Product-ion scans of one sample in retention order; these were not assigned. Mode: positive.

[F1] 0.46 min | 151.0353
| ProductMz | Intensity [%] |
| ----- | ----- |
| 82.0143 | 27 |
| 86.9931 | 100 |
| 87.9939 | 13 |
| 88.9909 | 8 |
| 96.9891 | 13 |
| 100.0245 | 27 |
| 105.0035 | 71 |
| 106.0050 | 12 |
| 107.0010 | 5 |
| 110.0089 | 42 |
| 111.0098 | 5 |
| 118.0350 | 14 |
| 123.0140 | 22 |
| 128.0193 | 65 |
| 129.0202 | 8 |
| 130.0172 | 6 |
| 146.0300 | 21 |

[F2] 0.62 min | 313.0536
| ProductMz | Intensity [%] |
| ----- | ----- |
| 115.0244 | 11 |
| 133.0345 | 50 |
| 151.0004 | 53 |
| 151.0453 | 27 |
| 152.0027 | 9 |
| 152.9986 | 21 |
| 155.0182 | 27 |
| 157.0336 | 10 |
| 167.0218 | 10 |
| 169.0119 | 26 |
| 171.0107 | 17 |
| 173.0290 | 36 |
| 174.0302 | 9 |
| 175.0450 | 62 |
| 176.0466 | 13 |
| 185.0303 | 8 |
| 187.0450 | 100 |
| 188.0463 | 18 |
| 189.0389 | 15 |
| 217.0546 | 15 |
| 221.0070 | 8 |
| 239.0147 | 10 |

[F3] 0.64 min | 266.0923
| ProductMz | Intensity [%] |
| ----- | ----- |
| 133.0347 | 31 |
| 143.0197 | 17 |
| 151.0454 | 28 |
| 155.0182 | 22 |
| 157.0335 | 18 |
| 161.0285 | 17 |
| 162.9938 | 32 |
| 164.9906 | 15 |
| 167.0198 | 19 |
| 173.0286 | 19 |
| 175.0443 | 59 |
| 182.9606 | 18 |
| 187.0452 | 100 |
| 188.0452 | 20 |
| 190.9874 | 54 |
| 191.9889 | 26 |
| 192.9863 | 23 |
| 200.9723 | 20 |
| 207.0698 | 15 |
| 218.9835 | 47 |
| 219.9855 | 18 |
| 220.9838 | 18 |

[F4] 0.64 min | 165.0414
| ProductMz | Intensity [%] |
| ----- | ----- |
| 84.9601 | 100 |
| 97.0128 | 9 |
| 102.9727 | 8 |
| 103.0081 | 7 |
| 104.9014 | 17 |
| 107.0727 | 6 |
| 119.0015 | 11 |
| 121.0009 | 6 |
| 121.0855 | 5 |
| 124.0210 | 6 |
| 131.0007 | 7 |
| 142.0326 | 5 |
| 155.0035 | 5 |
| 155.0213 | 7 |

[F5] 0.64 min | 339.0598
| ProductMz | Intensity [%] |
| ----- | ----- |
| 98.9756 | 6 |
| 100.9902 | 5 |
| 110.9757 | 5 |
| 112.9922 | 8 |
| 131.0015 | 100 |
| 149.0119 | 68 |
| 155.0009 | 6 |
| 167.0225 | 33 |
| 173.0167 | 4 |
| 176.0253 | 4 |
| 177.0080 | 11 |
| 185.0302 | 4 |
| 187.0448 | 10 |
| 190.9893 | 4 |
| 191.0222 | 10 |
| 195.0158 | 6 |
| 203.0227 | 14 |
| 221.0367 | 4 |
| 243.9979 | 5 |
| 245.0335 | 5 |
| 256.0128 | 4 |
| 293.0557 | 7 |

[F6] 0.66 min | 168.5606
| ProductMz | Intensity [%] |
| ----- | ----- |
| 84.9599 | 100 |
| 86.9931 | 17 |
| 96.9893 | 6 |
| 97.0278 | 4 |
| 99.0304 | 5 |
| 102.9706 | 17 |
| 103.0242 | 11 |
| 105.0037 | 21 |
| 110.0092 | 5 |
| 123.0134 | 7 |
| 128.0183 | 10 |
| 131.0197 | 5 |
| 133.0353 | 10 |
| 135.0492 | 4 |
| 145.0343 | 5 |
| 146.0322 | 5 |
| 149.0140 | 6 |

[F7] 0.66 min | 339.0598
| ProductMz | Intensity [%] |
| ----- | ----- |
| 84.9601 | 7 |
| 98.9760 | 12 |
| 110.9753 | 13 |
| 112.9914 | 7 |
| 131.0015 | 100 |
| 149.0118 | 59 |
| 167.0223 | 29 |
| 177.0090 | 6 |
| 190.9886 | 8 |
| 191.0228 | 15 |
| 203.0215 | 10 |
| 209.0296 | 7 |
| 218.9849 | 12 |
| 219.9937 | 8 |
| 220.9875 | 7 |
| 221.0296 | 8 |
| 228.0180 | 10 |
| 233.0325 | 7 |
| 240.9555 | 6 |
| 249.0288 | 7 |
| 256.0144 | 13 |
| 271.9883 | 7 |

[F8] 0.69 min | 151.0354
| ProductMz | Intensity [%] |
| ----- | ----- |
| 82.0145 | 39 |
| 86.9931 | 89 |
| 87.9946 | 15 |
| 88.9907 | 9 |
| 96.9881 | 18 |
| 100.0247 | 35 |
| 102.0219 | 7 |
| 105.0033 | 67 |
| 106.0036 | 16 |
| 107.0004 | 7 |
| 110.0093 | 41 |
| 110.0352 | 36 |
| 111.0093 | 8 |
| 118.0350 | 21 |
| 123.0140 | 31 |
| 128.0193 | 76 |
| 128.0453 | 9 |
| 128.9855 | 9 |
| 129.0202 | 20 |
| 131.0186 | 8 |
| 135.0297 | 100 |
| 146.0287 | 23 |

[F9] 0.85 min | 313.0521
| ProductMz | Intensity [%] |
| ----- | ----- |
| 131.0182 | 11 |
| 137.0214 | 8 |
| 137.0464 | 11 |
| 152.0572 | 15 |
| 153.0146 | 32 |
| 155.0164 | 15 |
| 163.0112 | 11 |
| 171.0244 | 42 |
| 173.0284 | 12 |
| 181.0102 | 22 |
| 189.0356 | 100 |
| 191.0327 | 13 |
| 195.0276 | 14 |
| 199.0195 | 20 |
| 207.0244 | 31 |
| 213.0362 | 29 |
| 217.0307 | 12 |
| 225.0358 | 48 |
| 227.0459 | 15 |
| 237.0347 | 9 |
| 243.0462 | 20 |
| 255.0456 | 15 |

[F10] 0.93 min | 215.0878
| ProductMz | Intensity [%] |
| ----- | ----- |
| 98.0453 | 38 |
| 99.0463 | 6 |
| 114.0402 | 73 |
| 115.0414 | 8 |
| 116.0373 | 6 |
| 129.0275 | 6 |
| 129.9946 | 5 |
| 132.0503 | 100 |
| 133.0514 | 16 |
| 134.0485 | 10 |
| 142.0347 | 30 |
| 147.0383 | 8 |
| 150.0608 | 75 |
| 151.0632 | 10 |
| 152.0600 | 11 |
| 160.0455 | 47 |
| 161.0479 | 7 |
| 162.0430 | 6 |
| 165.0487 | 7 |
| 178.0548 | 17 |
| 186.0623 | 5 |

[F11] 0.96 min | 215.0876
| ProductMz | Intensity [%] |
| ----- | ----- |
| 98.0454 | 35 |
| 114.0401 | 66 |
| 115.0417 | 7 |
| 116.0380 | 8 |
| 129.0269 | 5 |
| 132.0505 | 100 |
| 133.0519 | 11 |
| 134.0486 | 11 |
| 142.0350 | 23 |
| 147.0373 | 11 |
| 150.0609 | 65 |
| 151.0625 | 7 |
| 152.0589 | 8 |
| 160.0453 | 35 |
| 165.0478 | 5 |
| 178.0555 | 10 |

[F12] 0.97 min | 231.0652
| ProductMz | Intensity [%] |
| ----- | ----- |
| 84.9602 | 100 |
| 102.9707 | 12 |
| 120.9813 | 4 |
| 136.0545 | 4 |
| 158.0126 | 33 |
| 176.0228 | 28 |
| 194.0330 | 8 |

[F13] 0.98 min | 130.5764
| ProductMz | Intensity [%] |
| ----- | ----- |
| 75.0628 | 5 |
| 86.0964 | 21 |
| 93.0323 | 11 |
| 94.0521 | 14 |
| 95.0392 | 11 |
| 96.0303 | 8 |
| 97.9933 | 5 |
| 98.0448 | 43 |
| 102.0399 | 8 |
| 103.0552 | 100 |
| 104.0542 | 27 |
| 111.0451 | 40 |
| 112.0607 | 9 |
| 114.0402 | 34 |
| 115.0425 | 16 |
| 116.0020 | 11 |
| 116.0370 | 9 |
| 120.0492 | 23 |
| 129.0262 | 18 |

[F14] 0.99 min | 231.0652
| ProductMz | Intensity [%] |
| ----- | ----- |
| 84.9603 | 100 |
| 102.9704 | 6 |
| 136.0606 | 5 |
| 158.0123 | 24 |
| 176.0230 | 20 |
| 194.0333 | 8 |

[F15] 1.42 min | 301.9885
| ProductMz | Intensity [%] |
| ----- | ----- |
| 110.0359 | 7 |
| 135.0297 | 18 |
| 137.0451 | 5 |
| 152.0569 | 61 |
| 153.0416 | 13 |
| 176.0564 | 100 |
| 177.0626 | 24 |
| 204.0530 | 15 |
| 255.9818 | 71 |
| 257.9808 | 58 |
| 265.9678 | 8 |
| 267.9636 | 12 |
| 301.9871 | 9 |

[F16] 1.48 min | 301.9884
| ProductMz | Intensity [%] |
| ----- | ----- |
| 84.0441 | 5 |
| 84.0807 | 5 |
| 86.0967 | 5 |
| 110.0342 | 8 |
| 128.0440 | 5 |
| 135.0301 | 18 |
| 141.0657 | 4 |
| 152.0568 | 43 |
| 176.0567 | 100 |
| 177.0629 | 22 |
| 204.0508 | 14 |
| 255.9821 | 55 |
| 256.9791 | 4 |
| 257.9799 | 44 |
| 265.9655 | 8 |
| 267.9657 | 13 |
| 301.9889 | 8 |

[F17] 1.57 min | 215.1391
| ProductMz | Intensity [%] |
| ----- | ----- |
| 107.9446 | 19 |
| 109.9429 | 8 |
| 116.0701 | 6 |
| 119.9202 | 51 |
| 121.9185 | 9 |
| 136.9468 | 100 |
| 138.9448 | 41 |

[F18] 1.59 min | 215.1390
| ProductMz | Intensity [%] |
| ----- | ----- |
| 107.9444 | 19 |
| 109.9436 | 5 |
| 116.0721 | 9 |
| 119.9205 | 43 |
| 121.9184 | 15 |
| 136.9471 | 100 |
| 138.9447 | 29 |

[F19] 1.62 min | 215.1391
| ProductMz | Intensity [%] |
| ----- | ----- |
| 84.9614 | 4 |
| 107.9438 | 24 |
| 116.0703 | 15 |
| 119.9204 | 58 |
| 121.9184 | 16 |
| 129.9937 | 4 |
| 136.9468 | 100 |
| 138.9448 | 42 |

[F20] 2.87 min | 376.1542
| ProductMz | Intensity [%] |
| ----- | ----- |
| 86.0977 | 11 |
| 102.0379 | 15 |
| 124.0758 | 100 |
| 125.0788 | 9 |
| 152.0577 | 6 |
| 159.0946 | 33 |
| 173.1283 | 5 |
| 187.0904 | 80 |
| 188.0934 | 9 |
| 212.0332 | 16 |
| 214.0308 | 7 |
| 215.0825 | 8 |
| 215.1210 | 21 |
| 258.0383 | 10 |
| 261.1278 | 6 |
| 376.1527 | 34 |

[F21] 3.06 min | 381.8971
| ProductMz | Intensity [%] |
| ----- | ----- |
| 110.0352 | 4 |
| 135.0300 | 12 |
| 152.0565 | 45 |
| 153.0417 | 6 |
| 175.0488 | 10 |
| 176.0565 | 100 |
| 177.0592 | 9 |
| 204.0515 | 20 |
| 253.9668 | 6 |
| 254.9744 | 16 |
| 255.9659 | 7 |
| 256.9730 | 14 |
| 333.8926 | 13 |
| 335.8906 | 34 |
| 337.8890 | 15 |
| 345.8741 | 5 |
| 363.8851 | 4 |
| 381.8962 | 10 |

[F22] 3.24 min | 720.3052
| ProductMz | Intensity [%] |
| ----- | ----- |
| 101.0703 | 7 |
| 129.0663 | 9 |
| 130.0491 | 4 |
| 159.1112 | 4 |
| 198.0877 | 21 |
| 201.1230 | 5 |
| 229.1192 | 4 |
| 240.0976 | 27 |
| 241.0957 | 5 |
| 258.1081 | 18 |
| 259.0918 | 12 |
| 277.1033 | 7 |
| 309.1201 | 12 |
| 327.1299 | 100 |
| 328.1325 | 18 |
| 345.1416 | 32 |
| 346.1434 | 4 |
| 398.2058 | 5 |
| 426.1997 | 42 |
| 427.2014 | 11 |
| 444.2086 | 9 |
| 573.2514 | 4 |

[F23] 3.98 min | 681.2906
| ProductMz | Intensity [%] |
| ----- | ----- |
| 120.0798 | 16 |
| 124.0744 | 5 |
| 184.0723 | 8 |
| 187.0900 | 19 |
| 197.1278 | 5 |
| 215.0844 | 29 |
| 215.1197 | 8 |
| 217.1172 | 7 |
| 219.1124 | 6 |
| 243.1162 | 8 |
| 253.1195 | 7 |
| 330.1117 | 59 |
| 331.1165 | 10 |
| 353.2185 | 7 |
| 358.1436 | 12 |
| 373.1539 | 7 |
| 376.1550 | 5 |
| 401.1497 | 23 |
| 402.1517 | 5 |
| 594.2615 | 5 |
| 622.0273 | 6 |
| 681.2890 | 100 |

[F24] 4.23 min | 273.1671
| ProductMz | Intensity [%] |
| ----- | ----- |
| 86.0962 | 3 |
| 184.8423 | 5 |
| 186.8392 | 3 |
| 212.8371 | 34 |
| 214.8338 | 15 |
| 230.8476 | 19 |
| 232.8449 | 12 |
| 255.9551 | 3 |
| 257.9541 | 3 |
| 271.1516 | 11 |
| 273.1669 | 100 |

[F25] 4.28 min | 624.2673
| ProductMz | Intensity [%] |
| ----- | ----- |
| 477.9893 | 4 |
| 540.0062 | 11 |
| 622.0290 | 100 |

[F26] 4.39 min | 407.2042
| ProductMz | Intensity [%] |
| ----- | ----- |
| 86.0974 | 5 |
| 120.0826 | 6 |
| 129.1002 | 5 |
| 152.0548 | 5 |
| 153.0437 | 3 |
| 179.0726 | 3 |
| 184.0792 | 4 |
| 211.0959 | 5 |
| 221.0824 | 3 |
| 240.0866 | 3 |
| 253.1360 | 3 |
| 263.1349 | 5 |
| 389.1918 | 15 |
| 390.1926 | 4 |
| 405.1880 | 39 |
| 407.2026 | 100 |

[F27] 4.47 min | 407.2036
| ProductMz | Intensity [%] |
| ----- | ----- |
| 120.0811 | 7 |
| 123.0420 | 7 |
| 124.0751 | 9 |
| 136.0724 | 4 |
| 137.0488 | 7 |
| 148.0748 | 16 |
| 150.0995 | 4 |
| 160.0738 | 5 |
| 166.0862 | 15 |
| 176.0718 | 5 |
| 184.0729 | 5 |
| 194.0815 | 22 |
| 205.1230 | 6 |
| 221.0810 | 4 |
| 225.0734 | 5 |
| 271.1430 | 8 |
| 279.1200 | 4 |
| 281.0982 | 5 |
| 389.1868 | 10 |
| 390.1888 | 5 |
| 405.1870 | 45 |
| 407.2019 | 100 |

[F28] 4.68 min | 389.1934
| ProductMz | Intensity [%] |
| ----- | ----- |
| 86.0960 | 5 |
| 91.0541 | 6 |
| 109.0639 | 7 |
| 143.0863 | 4 |
| 147.0759 | 4 |
| 152.0546 | 4 |
| 205.1218 | 4 |
| 371.1902 | 4 |
| 373.1986 | 11 |
| 387.1784 | 10 |
| 389.1931 | 100 |

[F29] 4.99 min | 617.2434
| ProductMz | Intensity [%] |
| ----- | ----- |
| 184.0723 | 18 |
| 331.1128 | 7 |
| 331.9537 | 8 |
| 363.1381 | 12 |
| 376.1490 | 12 |
| 393.9750 | 11 |
| 413.9771 | 11 |
| 415.9706 | 11 |
| 422.1523 | 40 |
| 423.1597 | 9 |
| 450.1870 | 6 |
| 455.9872 | 15 |
| 475.9913 | 10 |
| 477.9874 | 26 |
| 494.1751 | 54 |
| 495.1825 | 100 |
| 496.1859 | 23 |
| 497.1889 | 6 |
| 540.0056 | 63 |
| 558.0168 | 23 |
| 615.3370 | 7 |
| 617.2389 | 22 |

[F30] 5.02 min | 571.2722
| ProductMz | Intensity [%] |
| ----- | ----- |
| 86.0963 | 6 |
| 119.0825 | 4 |
| 124.9999 | 6 |
| 184.0732 | 72 |
| 201.0887 | 4 |
| 227.1060 | 4 |
| 246.1544 | 4 |
| 259.0795 | 4 |
| 362.3099 | 4 |
| 556.3040 | 4 |
| 571.2722 | 100 |

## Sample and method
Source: Asparagopsis taxiformis
Acquired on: maXis
Preparation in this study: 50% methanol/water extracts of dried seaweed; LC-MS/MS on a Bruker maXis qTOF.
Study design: Untargeted LC-MS/MS profiling of extracts from different seaweed species collected in Hawaii. The design compares species; there are no interventions.
Material: seaweed thallus
Extract: 50% methanol/water
Project: Macroalgae samples from Kona, HI
